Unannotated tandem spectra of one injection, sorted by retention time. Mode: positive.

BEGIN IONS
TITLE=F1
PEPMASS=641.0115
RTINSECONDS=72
279.0921 63
311.9433 100
338.9505 66
371.0562 63
371.9112 60
442.6881 57
563.3887 86
581.7147 69
596.9009 60
602.0265 57
605.0260 69
633.6061 46
END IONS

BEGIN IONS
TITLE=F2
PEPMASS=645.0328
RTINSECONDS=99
311.9578 56
313.9942 65
340.9117 59
349.8210 62
456.9271 53
462.6685 100
602.0222 82
END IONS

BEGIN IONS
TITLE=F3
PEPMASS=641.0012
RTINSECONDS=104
181.9692 33
331.9563 52
354.8736 30
374.7041 28
393.9650 24
411.7534 49
412.3512 48
435.9940 39
517.9921 43
525.4141 49
562.9804 33
606.7737 28
639.3670 28
641.0094 100
END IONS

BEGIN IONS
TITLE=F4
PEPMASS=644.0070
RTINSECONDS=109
219.8967 4
263.9532 4
358.8430 3
424.9280 4
530.7209 5
539.0252 3
564.7007 3
602.0348 3
602.7126 4
640.9985 12
641.4885 3
641.5189 6
642.5032 4
644.0061 100
END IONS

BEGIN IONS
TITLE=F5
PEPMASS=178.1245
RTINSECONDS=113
84.9596 7
91.0543 3
100.9936 4
118.9420 7
119.0491 25
125.0212 6
138.9671 4
158.9673 5
162.9754 6
178.1234 100
END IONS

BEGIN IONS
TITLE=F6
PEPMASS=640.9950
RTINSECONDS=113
175.0345 75
242.9219 78
268.9794 69
315.8929 69
318.9909 78
367.3714 94
501.9964 97
506.7260 78
542.0174 66
551.8061 84
592.7672 81
602.0439 69
615.6555 59
641.0026 100
END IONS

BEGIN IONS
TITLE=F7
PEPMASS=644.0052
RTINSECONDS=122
295.1061 6
336.1512 4
393.9622 4
421.8130 4
425.9626 4
475.9933 5
551.4237 7
555.7330 5
573.8238 4
594.4438 5
638.9910 4
641.0003 14
641.0464 8
644.0083 100
END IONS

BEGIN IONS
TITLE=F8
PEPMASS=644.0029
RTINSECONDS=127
217.0905 7
271.9437 9
309.9562 6
313.8663 6
374.9351 7
420.7727 6
456.9495 9
528.8428 9
602.0428 10
621.9943 6
631.0131 7
641.0143 10
641.5007 9
644.0105 100
END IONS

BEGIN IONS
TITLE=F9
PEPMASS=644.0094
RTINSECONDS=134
125.9876 6
185.9513 7
357.0808 7
371.9906 9
414.8303 10
485.0825 7
525.7262 7
538.0153 6
598.6241 6
602.0130 11
623.1064 9
641.0143 13
641.4807 7
644.0043 100
END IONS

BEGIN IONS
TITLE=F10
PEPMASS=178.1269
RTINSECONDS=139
105.9201 10
112.9928 5
114.9744 6
119.0492 20
134.9561 7
140.9613 6
152.9976 7
163.9402 6
167.0258 12
172.9561 10
178.1238 100
END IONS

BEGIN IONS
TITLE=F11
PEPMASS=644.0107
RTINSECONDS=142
205.9634 6
212.9005 8
225.9262 7
341.1982 5
481.3523 6
481.7561 5
540.7753 5
564.8933 5
565.9976 7
602.0349 9
603.0259 9
619.8427 5
641.0060 29
644.0131 100
END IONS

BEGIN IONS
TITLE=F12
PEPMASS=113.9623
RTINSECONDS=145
90.9480 51
100.9425 28
113.9632 100
END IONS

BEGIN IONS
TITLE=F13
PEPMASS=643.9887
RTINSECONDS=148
246.9214 47
308.1699 66
357.2294 45
381.7998 55
424.9969 38
516.7921 43
553.9415 59
583.9623 38
594.3708 45
602.0189 100
628.8353 38
637.2426 38
640.9952 84
642.2520 48
END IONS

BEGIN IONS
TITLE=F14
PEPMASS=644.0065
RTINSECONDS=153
359.3415 10
446.8619 7
522.0153 6
529.7213 7
534.7225 8
539.8091 7
542.8813 6
566.0090 6
602.0226 23
617.9645 13
641.0012 13
641.4973 21
642.0026 24
644.0117 100
END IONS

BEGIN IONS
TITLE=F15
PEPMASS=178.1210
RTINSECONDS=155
91.0565 8
119.0510 24
122.1162 11
135.9433 8
141.9334 6
178.1237 100
END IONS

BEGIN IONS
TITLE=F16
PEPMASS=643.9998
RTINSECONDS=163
195.0500 29
207.1049 22
309.9496 25
329.8599 20
340.2344 20
434.9442 23
459.7423 25
476.0102 24
545.3392 28
599.1020 23
601.9089 34
602.0272 100
640.9993 89
641.5070 26
END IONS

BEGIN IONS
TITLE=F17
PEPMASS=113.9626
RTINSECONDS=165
90.9478 100
99.0013 32
113.9626 79
END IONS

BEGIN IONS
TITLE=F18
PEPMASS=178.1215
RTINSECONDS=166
97.9902 5
119.0509 20
122.9148 9
131.0035 7
131.9753 8
150.0132 5
154.0778 10
178.1240 100
END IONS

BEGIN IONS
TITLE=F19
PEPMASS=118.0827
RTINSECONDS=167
76.9348 5
118.0860 100
END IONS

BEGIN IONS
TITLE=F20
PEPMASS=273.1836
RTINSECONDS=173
186.9231 43
204.0501 86
234.9580 100
271.1522 61
END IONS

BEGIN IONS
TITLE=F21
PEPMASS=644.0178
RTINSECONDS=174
248.9780 6
289.9477 7
322.1182 6
463.8115 8
499.0579 6
554.0571 6
582.0436 11
602.0223 8
605.4875 7
616.0768 9
623.7824 6
641.0012 29
642.4930 7
644.0129 100
END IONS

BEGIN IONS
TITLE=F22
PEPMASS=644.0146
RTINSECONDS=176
255.9107 9
286.9235 7
334.9608 7
356.9690 8
364.9017 7
412.9331 7
451.9167 7
518.0104 10
602.0267 22
609.8365 9
621.8649 8
641.0079 44
641.9711 10
644.0087 100
END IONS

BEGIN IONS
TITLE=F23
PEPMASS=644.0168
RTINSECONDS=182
182.9671 7
228.9032 8
252.0182 9
358.9437 8
412.9670 7
460.4891 10
479.9901 9
574.0334 8
596.2012 9
641.0067 15
641.2928 9
641.4897 19
642.3137 14
644.0125 100
END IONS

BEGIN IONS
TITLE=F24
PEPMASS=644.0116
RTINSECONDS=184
89.0587 7
230.9112 10
258.1675 7
350.0765 11
371.3103 10
381.9611 7
453.1760 9
558.9880 7
568.8445 7
570.9799 7
581.9998 6
602.0222 13
641.0336 11
644.0096 100
END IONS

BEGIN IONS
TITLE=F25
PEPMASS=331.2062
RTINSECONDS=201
111.1190 4
137.0072 7
170.9501 6
173.0030 4
216.8579 4
219.8921 5
275.1490 7
329.1935 12
331.2087 100
END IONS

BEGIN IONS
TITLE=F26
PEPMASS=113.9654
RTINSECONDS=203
90.9474 74
100.9470 31
101.9408 8
108.9615 15
113.9647 100
END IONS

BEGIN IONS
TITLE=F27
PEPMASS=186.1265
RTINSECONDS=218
75.0260 14
79.0239 8
107.0530 8
127.0953 20
132.9546 6
145.1017 5
151.1173 5
159.0092 8
162.9793 8
163.1149 100
164.1149 11
179.9807 9
181.1282 35
186.1272 13
END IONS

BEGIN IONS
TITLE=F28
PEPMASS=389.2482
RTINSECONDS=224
93.0625 3
133.9694 6
149.0225 3
217.0354 3
277.2232 2
288.9914 2
338.9786 2
339.0117 3
371.2273 4
386.9209 2
387.0787 3
387.2364 12
387.3249 4
389.2516 100
END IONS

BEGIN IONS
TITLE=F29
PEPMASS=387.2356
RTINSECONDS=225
101.0041 16
111.1176 21
123.1134 16
169.0149 14
204.9713 13
212.0354 12
260.1202 11
282.7770 10
296.2362 18
313.9324 13
322.8721 10
335.1435 21
353.2141 11
387.2331 100
END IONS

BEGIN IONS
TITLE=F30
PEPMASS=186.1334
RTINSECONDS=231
75.0263 26
93.0372 8
103.9466 8
143.0880 8
149.1371 9
161.1029 11
163.1153 100
164.1202 12
165.1073 9
179.9572 10
181.0841 9
181.1230 30
182.1275 16
186.1332 21
END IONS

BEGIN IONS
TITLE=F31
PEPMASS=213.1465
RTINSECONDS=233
149.9430 10
153.0979 5
190.9643 4
197.1103 5
213.1465 100
END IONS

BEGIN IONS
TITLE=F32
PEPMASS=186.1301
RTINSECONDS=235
75.0280 11
77.0034 8
83.0856 13
89.0401 9
93.0354 9
127.0955 16
127.1109 9
139.9554 7
145.1027 32
163.1152 100
167.1082 5
181.1247 33
181.9534 7
186.1334 26
END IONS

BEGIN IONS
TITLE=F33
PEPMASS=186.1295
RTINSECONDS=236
84.9626 17
107.0541 9
116.9713 7
117.9834 16
122.0695 7
127.0956 33
139.0529 8
140.9996 13
163.0046 13
163.1159 100
164.1172 9
180.0131 9
181.1242 31
186.1295 15
END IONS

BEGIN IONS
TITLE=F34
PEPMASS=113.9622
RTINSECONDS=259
89.9648 13
90.9477 100
91.9520 5
100.9444 6
108.9576 8
113.9659 29
END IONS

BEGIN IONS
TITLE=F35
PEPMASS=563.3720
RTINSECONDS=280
99.9866 6
162.9172 7
175.0453 9
219.1167 6
255.1576 6
359.2423 6
359.8623 7
394.1450 7
449.0434 5
459.7694 7
461.8549 10
517.1316 11
527.4563 6
563.3751 100
END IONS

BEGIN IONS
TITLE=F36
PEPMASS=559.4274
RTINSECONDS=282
117.0940 80
175.1394 28
177.0027 38
213.0155 31
220.1427 35
233.1676 48
292.2180 35
309.2245 29
349.2597 40
357.0001 33
454.8095 28
526.4309 48
534.9883 28
541.3997 100
END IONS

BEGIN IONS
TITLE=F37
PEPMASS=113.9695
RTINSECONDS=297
89.9531 6
90.9467 100
100.9429 35
108.9586 28
END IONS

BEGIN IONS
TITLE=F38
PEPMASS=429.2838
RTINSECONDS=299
132.9913 6
138.9923 9
151.1120 13
180.9334 7
219.9619 5
281.1370 6
317.1265 9
387.2141 5
427.4408 9
429.2829 100
END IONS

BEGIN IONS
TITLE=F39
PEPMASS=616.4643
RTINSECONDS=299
212.9153 68
228.9052 60
243.9398 75
245.9365 100
246.9226 58
269.9388 56
287.9501 85
288.9331 62
311.9503 52
413.9697 55
455.9837 50
477.9872 73
540.0089 79
616.4564 73
END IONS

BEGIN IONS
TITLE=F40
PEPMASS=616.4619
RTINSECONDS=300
243.9394 49
245.9378 100
246.9180 70
247.9336 91
248.9191 53
287.9490 66
290.9290 54
309.9543 71
393.9735 64
455.9942 65
475.9860 52
540.0046 94
558.0275 76
616.4697 62
END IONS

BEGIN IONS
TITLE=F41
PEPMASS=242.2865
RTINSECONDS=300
159.0300 6
185.2221 8
202.0338 6
223.1855 7
242.2853 100
END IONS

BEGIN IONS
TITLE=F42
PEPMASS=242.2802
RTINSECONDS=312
85.1022 11
86.1059 5
97.1044 4
139.1034 4
154.9421 5
171.0645 5
174.9914 5
182.1731 4
183.0914 6
209.9342 7
242.2831 100
END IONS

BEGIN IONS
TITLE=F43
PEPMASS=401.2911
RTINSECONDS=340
83.0786 5
115.9560 14
125.0193 6
128.0741 7
133.9697 7
142.9388 6
177.9790 7
201.1348 6
289.9825 6
293.9139 7
295.9848 5
357.9917 7
382.1013 5
401.2877 100
END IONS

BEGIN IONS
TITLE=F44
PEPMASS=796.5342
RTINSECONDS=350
115.9589 80
437.1968 73
439.2370 82
471.9524 89
503.3553 73
524.3763 55
627.3452 75
705.4857 55
734.9310 52
738.6869 80
753.9616 73
755.6518 80
758.3959 64
793.8672 100
END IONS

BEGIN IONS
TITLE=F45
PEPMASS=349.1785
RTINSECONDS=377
195.1181 5
208.2066 4
227.2043 6
237.2245 6
333.2618 5
347.3374 13
349.1780 100
END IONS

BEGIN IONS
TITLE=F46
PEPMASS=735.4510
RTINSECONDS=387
89.0626 12
118.0945 10
135.0237 12
214.0754 7
313.2751 7
434.2392 11
566.5668 8
589.2158 8
631.4058 14
689.4418 14
715.5239 8
732.4702 10
732.5646 8
735.4542 100
END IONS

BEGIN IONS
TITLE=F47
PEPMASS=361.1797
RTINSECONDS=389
76.0416 58
117.0340 47
146.0332 42
178.9538 47
216.9307 100
246.1327 49
256.8233 38
273.1115 42
319.2245 36
342.2670 53
359.2010 51
359.2605 38
END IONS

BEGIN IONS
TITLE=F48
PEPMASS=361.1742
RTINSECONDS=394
77.0047 4
95.0843 5
133.0321 14
175.0775 4
226.2246 7
255.2431 5
283.2608 5
341.2529 5
358.2470 5
359.2433 8
359.2686 11
361.1787 100
END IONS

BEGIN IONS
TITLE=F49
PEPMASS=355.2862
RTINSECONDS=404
77.0070 14
85.0507 15
85.0994 13
99.0648 14
117.0749 26
123.0380 16
139.1477 27
167.1210 11
269.2119 13
313.2946 22
331.3014 100
332.3168 26
352.8626 12
353.2815 15
END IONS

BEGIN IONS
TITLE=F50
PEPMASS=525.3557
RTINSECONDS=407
81.0319 21
83.0859 8
162.9118 8
186.1275 8
233.1785 15
247.0963 8
323.1096 10
333.3036 8
379.2000 7
421.8386 9
441.1864 9
509.4029 11
523.4238 8
525.3511 100
END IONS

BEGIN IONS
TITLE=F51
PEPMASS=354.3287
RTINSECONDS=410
90.9768 32
102.0395 34
109.1011 28
135.0814 28
295.2668 29
313.2693 27
313.2936 61
329.2960 30
331.3028 100
332.3219 68
333.2991 90
335.2566 34
349.3124 41
352.1865 34
END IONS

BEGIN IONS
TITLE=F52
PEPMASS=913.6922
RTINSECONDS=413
172.9738 8
198.1216 10
204.0828 7
282.8098 7
284.2721 7
285.2726 8
296.9474 11
313.1549 7
459.3654 9
745.2198 9
831.5978 9
859.8719 7
909.7543 10
913.6946 100
END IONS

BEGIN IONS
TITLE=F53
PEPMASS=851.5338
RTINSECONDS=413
169.1033 7
173.0044 6
191.1244 6
192.0379 8
198.0840 7
274.9497 6
390.2123 5
473.2855 6
685.4056 6
726.3055 7
805.4984 5
805.8953 5
848.6185 6
851.5262 100
END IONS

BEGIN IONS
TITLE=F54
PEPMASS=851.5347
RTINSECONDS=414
133.0881 9
170.1151 10
300.2635 8
448.1871 9
659.4528 8
686.9056 7
739.5379 10
745.2459 8
763.4415 8
805.5290 28
806.5417 19
847.5878 13
849.6385 9
851.5266 100
END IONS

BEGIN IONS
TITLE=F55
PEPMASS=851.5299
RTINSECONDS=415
87.0456 5
203.1307 5
211.1313 5
249.0875 5
446.7027 5
481.2655 5
571.1429 6
574.5694 6
702.2314 5
805.5331 21
806.5452 5
848.5841 5
849.6565 7
851.5369 100
END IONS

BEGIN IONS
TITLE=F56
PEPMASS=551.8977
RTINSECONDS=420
117.0938 81
165.0907 100
175.1352 44
225.0469 44
242.2761 50
311.3037 48
324.9852 38
327.1988 75
361.2945 40
379.4142 46
505.3338 46
505.3756 62
521.1564 71
534.3621 56
END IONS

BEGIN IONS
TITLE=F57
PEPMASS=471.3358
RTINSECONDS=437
109.0977 6
194.9416 11
201.0191 10
231.0839 10
256.9285 9
280.9320 5
302.8307 7
450.4102 7
454.3274 5
469.2341 7
469.3127 13
471.3291 100
END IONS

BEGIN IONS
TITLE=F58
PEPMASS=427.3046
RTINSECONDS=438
126.0774 8
165.0910 7
205.1243 15
227.7677 12
284.8142 6
352.2445 6
427.3037 100
END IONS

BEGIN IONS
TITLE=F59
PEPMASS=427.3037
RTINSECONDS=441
127.0926 9
151.0472 8
155.1118 7
179.1195 14
199.8728 8
262.8262 8
425.2857 5
425.3469 8
427.3060 100
END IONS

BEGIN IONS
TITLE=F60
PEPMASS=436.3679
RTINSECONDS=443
98.9843 100
116.9949 7
126.0583 6
131.0862 11
157.0361 8
169.0614 5
200.1767 7
234.0595 8
272.1874 6
282.2217 9
377.1941 7
398.2195 5
420.3039 9
434.2969 10
END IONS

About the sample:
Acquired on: maXis
Study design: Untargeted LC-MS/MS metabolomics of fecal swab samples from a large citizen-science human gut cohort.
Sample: run type: blank
Dataset: AmericanGut3K dataset
Accession: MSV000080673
